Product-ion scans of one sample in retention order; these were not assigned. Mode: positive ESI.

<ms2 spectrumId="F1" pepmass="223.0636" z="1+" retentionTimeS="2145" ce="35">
<masses>207.108 208.080 209.015</masses>
<heights>100 15 8</heights>
</ms2>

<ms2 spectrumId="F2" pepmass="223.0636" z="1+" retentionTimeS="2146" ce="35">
<masses>208.059 207.232 210.092 183.026</masses>
<heights>100 13 9 4</heights>
</ms2>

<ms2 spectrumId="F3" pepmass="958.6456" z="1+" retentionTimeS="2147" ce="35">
<masses>761.732 618.284 886.915 920.335 275.321 796.495 390.152 940.303 653.936 617.605 337.313</masses>
<heights>100 60 56 48 48 37 36 31 26 20 17</heights>
</ms2>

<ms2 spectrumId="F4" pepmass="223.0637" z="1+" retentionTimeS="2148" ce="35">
<masses>207.118 208.086 209.011</masses>
<heights>100 13 7</heights>
</ms2>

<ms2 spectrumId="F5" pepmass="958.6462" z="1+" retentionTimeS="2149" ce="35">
<masses>857.219 532.250 623.759 616.590 617.707 914.241 597.203</masses>
<heights>100 69 67 56 52 41 18</heights>
</ms2>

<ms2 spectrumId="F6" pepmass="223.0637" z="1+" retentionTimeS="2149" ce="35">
<masses>208.079 209.999 207.101 183.055 209.183</masses>
<heights>100 8 8 5 2</heights>
</ms2>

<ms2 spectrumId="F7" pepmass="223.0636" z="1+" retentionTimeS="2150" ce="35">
<masses>207.062 208.056 209.051</masses>
<heights>100 20 9</heights>
</ms2>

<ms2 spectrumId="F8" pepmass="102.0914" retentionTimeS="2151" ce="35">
<masses>81.672 60.163 90.393 74.240</masses>
<heights>100 59 30 6</heights>
</ms2>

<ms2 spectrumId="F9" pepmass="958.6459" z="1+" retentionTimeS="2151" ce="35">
<masses>941.218 617.341 686.550 599.648 915.648 725.243 633.085 823.386 914.703 366.251 922.156 714.739</masses>
<heights>100 42 41 27 25 25 20 19 17 15 14 7</heights>
</ms2>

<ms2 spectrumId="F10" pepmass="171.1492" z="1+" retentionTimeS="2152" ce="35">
<masses>153.052 101.100 130.042 125.150 125.914 112.990 128.133 127.032 135.079 162.956 115.006 114.076</masses>
<heights>100 30 25 12 12 11 9 8 8 6 6 4</heights>
</ms2>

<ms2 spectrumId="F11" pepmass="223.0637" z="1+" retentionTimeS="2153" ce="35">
<masses>207.076 208.141 209.051 182.997</masses>
<heights>100 19 8 2</heights>
</ms2>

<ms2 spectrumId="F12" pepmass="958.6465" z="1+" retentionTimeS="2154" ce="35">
<masses>617.706 796.261 872.915 870.463 746.740 772.480 938.408 939.752 769.108 741.915 940.857 925.996 336.991</masses>
<heights>100 57 40 24 20 18 18 17 17 15 15 9 8</heights>
</ms2>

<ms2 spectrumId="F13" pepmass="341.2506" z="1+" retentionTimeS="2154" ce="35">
<masses>323.221 247.225 135.158 305.189 121.089</masses>
<heights>100 5 4 3 3</heights>
</ms2>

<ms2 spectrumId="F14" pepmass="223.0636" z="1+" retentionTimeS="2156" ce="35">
<masses>207.083 209.065</masses>
<heights>100 9</heights>
</ms2>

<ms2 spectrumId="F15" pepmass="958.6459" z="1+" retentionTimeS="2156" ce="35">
<masses>579.994 599.445 940.324 820.503 810.137 793.340 938.302 633.412 337.285</masses>
<heights>100 92 83 81 67 62 60 37 17</heights>
</ms2>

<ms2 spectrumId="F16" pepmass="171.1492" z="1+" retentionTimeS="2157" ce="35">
<masses>89.095 153.080 135.123 143.006</masses>
<heights>100 7 2 2</heights>
</ms2>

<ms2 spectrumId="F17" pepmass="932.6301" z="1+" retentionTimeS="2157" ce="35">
<masses>591.360 885.516 674.378 519.436 927.131 461.196 313.248 913.813 829.724 517.617 728.211 834.810 914.581 608.487 623.392 339.371 573.751</masses>
<heights>100 73 46 40 40 37 31 30 28 23 16 12 11 10 10 9 7</heights>
</ms2>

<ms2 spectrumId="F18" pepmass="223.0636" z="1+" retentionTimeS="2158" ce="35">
<masses>207.054 209.096</masses>
<heights>100 9</heights>
</ms2>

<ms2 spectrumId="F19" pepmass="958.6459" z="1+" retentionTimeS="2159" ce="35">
<masses>911.760 579.673 926.302 651.258 617.627 819.072 667.472 702.446 832.010 939.023 600.127</masses>
<heights>100 96 63 58 56 46 33 32 18 16 13</heights>
</ms2>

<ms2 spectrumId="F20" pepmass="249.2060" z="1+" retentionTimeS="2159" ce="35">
<masses>172.979 175.074 115.039 117.148 231.261 191.123 208.194 133.150 203.188 207.265 189.004 232.804 193.184 221.143 149.143 123.122 179.164 159.057</masses>
<heights>100 50 39 30 30 11 9 9 8 6 6 5 5 4 3 3 2 2</heights>
</ms2>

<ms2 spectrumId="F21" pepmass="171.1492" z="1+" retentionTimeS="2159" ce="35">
<masses>89.114 72.085 153.089 130.013 150.025</masses>
<heights>100 15 6 2 2</heights>
</ms2>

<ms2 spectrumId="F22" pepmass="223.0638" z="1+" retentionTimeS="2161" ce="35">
<masses>207.066 208.986</masses>
<heights>100 8</heights>
</ms2>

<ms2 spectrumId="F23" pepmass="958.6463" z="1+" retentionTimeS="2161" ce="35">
<masses>617.536 761.244 707.148 690.418 940.409 912.393 922.112 894.002 663.115 599.586 575.032 337.138</masses>
<heights>100 70 41 38 21 21 18 17 16 14 8 6</heights>
</ms2>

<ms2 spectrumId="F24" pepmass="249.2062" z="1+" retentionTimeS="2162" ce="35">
<masses>173.191 175.059 117.125 231.134 114.993 208.080 191.132 207.156 213.232 203.046 101.133 189.134 159.091 120.973 192.975 228.070 229.017 151.126 234.053</masses>
<heights>100 49 41 36 30 9 9 8 8 7 7 6 5 4 4 3 3 3 3</heights>
</ms2>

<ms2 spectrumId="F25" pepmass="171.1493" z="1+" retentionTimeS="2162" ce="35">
<masses>72.107 153.170 130.111 135.131 111.141 162.106 73.014 156.188 97.136 109.110 93.078 113.001 121.059 100.089 150.099 157.807</masses>
<heights>100 50 14 12 7 7 6 5 5 5 4 4 4 4 4 3</heights>
</ms2>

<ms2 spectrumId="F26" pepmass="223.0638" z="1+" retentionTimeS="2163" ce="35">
<masses>207.030 209.141</masses>
<heights>100 9</heights>
</ms2>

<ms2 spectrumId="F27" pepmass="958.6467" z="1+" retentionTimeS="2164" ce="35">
<masses>914.862 617.643 659.422 898.345 823.722 504.884 350.969 922.116 403.221 382.915</masses>
<heights>100 74 66 49 47 47 37 31 25 21</heights>
</ms2>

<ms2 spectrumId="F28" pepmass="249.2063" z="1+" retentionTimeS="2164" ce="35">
<masses>173.217 231.063 117.109 175.028 189.054 191.161 100.976 208.120 159.161 165.172 133.096 193.105 233.122 81.078 221.193 247.289 246.035 228.748 163.207 161.023</masses>
<heights>100 51 49 45 14 14 12 8 8 7 7 6 5 4 3 3 3 2 2 2</heights>
</ms2>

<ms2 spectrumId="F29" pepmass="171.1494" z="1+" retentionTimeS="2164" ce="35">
<masses>89.116 153.103 130.152</masses>
<heights>100 6 3</heights>
</ms2>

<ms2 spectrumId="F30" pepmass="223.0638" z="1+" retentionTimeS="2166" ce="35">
<masses>207.039 209.106</masses>
<heights>100 9</heights>
</ms2>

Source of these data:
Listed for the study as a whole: Physcomitrium patens, blank sample
Acquired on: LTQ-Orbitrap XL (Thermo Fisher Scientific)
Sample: tissue: gametophore; organism: Physcomitrium patens; strain: Gransden; treatment: 18O treatment
Title: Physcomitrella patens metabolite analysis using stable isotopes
